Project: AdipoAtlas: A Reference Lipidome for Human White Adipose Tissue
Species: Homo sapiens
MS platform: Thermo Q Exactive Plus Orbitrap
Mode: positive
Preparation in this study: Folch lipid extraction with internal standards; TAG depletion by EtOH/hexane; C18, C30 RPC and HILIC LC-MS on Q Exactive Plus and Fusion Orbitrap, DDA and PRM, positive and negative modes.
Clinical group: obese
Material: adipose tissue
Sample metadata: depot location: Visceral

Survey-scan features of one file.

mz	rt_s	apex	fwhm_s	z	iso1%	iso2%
391.269	158	2.0e5	5	-	-	-
171.027	158	3.5e5	4	-	-	-
192.125	159	1.7e6	10	1	11	-
167.129	159	1.7e6	11	-	-	-
178.109	159	1.6e6	8	-	-	-
190.109	159	1.5e6	10	1	8	-
194.140	159	1.1e6	11	-	-	-
204.125	159	1.0e6	7	1	8	-
180.124	159	1.0e6	8	-	-	-
176.093	159	1.0e6	17	-	-	-
206.140	159	1.0e6	2	-	-	-
177.114	159	9.8e5	3	-	-	-
179.129	159	9.5e5	10	-	-	-
152.118	159	7.9e5	10	-	-	-
161.082	159	7.7e5	10	-	-	-
231.135	159	7.2e5	7	-	-	-
219.135	159	6.7e5	11	-	-	-
167.093	159	6.3e5	4	-	-	-
233.151	159	6.3e5	3	-	-	-
158.093	159	5.0e5	8	-	-	-
191.129	159	4.6e5	2	-	-	-
181.108	159	4.3e5	18	-	-	-
164.093	159	4.2e5	10	-	-	-
218.140	159	4.2e5	5	-	-	-
229.120	159	3.9e5	11	-	-	-
221.151	159	3.8e5	9	-	-	-
154.134	159	3.8e5	10	-	-	-
196.156	159	3.7e5	11	-	-	-
216.125	159	3.7e5	7	-	-	-
189.114	159	3.6e5	10	-	-	-
245.151	159	3.4e5	8	-	-	-
220.156	159	3.3e5	4	-	-	-
164.118	159	3.3e5	9	-	-	-
183.088	159	3.3e5	16	-	-	-
247.167	159	2.9e5	3	-	-	-
637.432	159	2.9e5	14	2	84	-
235.167	159	2.8e5	12	-	-	-
193.109	159	2.6e5	10	-	-	-
156.113	159	2.6e5	12	-	-	-
193.145	159	2.6e5	5	-	-	-
166.134	159	2.5e5	10	-	-	-
166.098	159	2.5e5	18	-	-	-
258.146	159	2.5e5	8	-	-	-
162.103	159	2.4e5	11	-	-	-
272.162	159	2.3e5	5	-	-	-
155.093	159	2.3e5	21	-	-	-
214.109	159	2.3e5	11	-	-	-
220.120	159	2.3e5	5	-	-	-
260.162	159	2.2e5	11	-	-	-
274.177	159	2.1e5	10	-	-	-
170.093	159	2.1e5	5	-	-	-
210.135	159	2.0e5	34	-	-	-
177.077	159	1.9e5	11	-	-	-
270.146	159	1.9e5	9	-	-	-
398.342	159	2.0e6	4	1	29	-
587.388	159	1.9e6	18	2	60	-
601.404	159	7.7e5	10	2	51	-
210.074	159	7.6e5	4	-	-	-
634.396	159	7.2e5	6	2	61	-
217.120	159	6.3e5	7	-	-	-
622.365	159	3.9e5	15	-	-	-
364.244	159	3.5e5	4	-	-	-
645.938	159	3.3e5	3	2	51	-
566.378	159	2.8e5	29	-	-	-
891.106	159	2.6e5	10	-	-	-
650.440	159	2.4e5	8	2	62	-
499.286	159	2.3e5	5	-	-	-
558.403	159	2.0e5	5	-	-	-
323.472	160	9.7e5	8	2	48	-
615.455	160	8.3e5	4	2	69	-
430.961	160	8.1e5	9	3	81	-
854.576	160	4.7e5	9	2	84	-
868.592	160	3.4e5	16	2	111	-
705.520	160	2.8e5	13	1	55	-
882.607	160	2.2e5	5	2	92	-
208.097	160	9.8e5	5	-	-	-
315.687	160	3.9e5	6	2	35	-
604.354	160	3.7e5	8	-	-	-
629.315	160	3.2e5	6	1	31	-
613.341	161	1.0e6	6	1	27	-
313.210	161	9.5e5	4	2	35	-
155.129	161	8.4e5	11	-	-	-
177.114	161	8.0e5	8	-	-	-
304.696	161	7.7e5	4	2	26	-
165.077	161	7.1e5	10	-	-	-
167.093	161	6.6e5	4	-	-	-
202.109	161	6.0e5	4	-	-	-
179.093	161	5.6e5	11	-	-	-
181.145	161	5.6e5	11	-	-	-
208.156	161	5.3e5	11	-	-	-
152.071	161	5.2e5	5	-	-	-
214.085	161	3.5e5	13	-	-	-
206.104	161	3.2e5	11	-	-	-
205.120	161	3.2e5	7	-	-	-
222.171	161	2.5e5	3	-	-	-
876.589	161	2.4e5	11	-	-	-
200.093	161	2.3e5	11	-	-	-
372.451	161	2.1e5	4	-	-	-
232.156	161	1.9e5	6	-	-	-
197.103	161	1.9e5	16	-	-	-
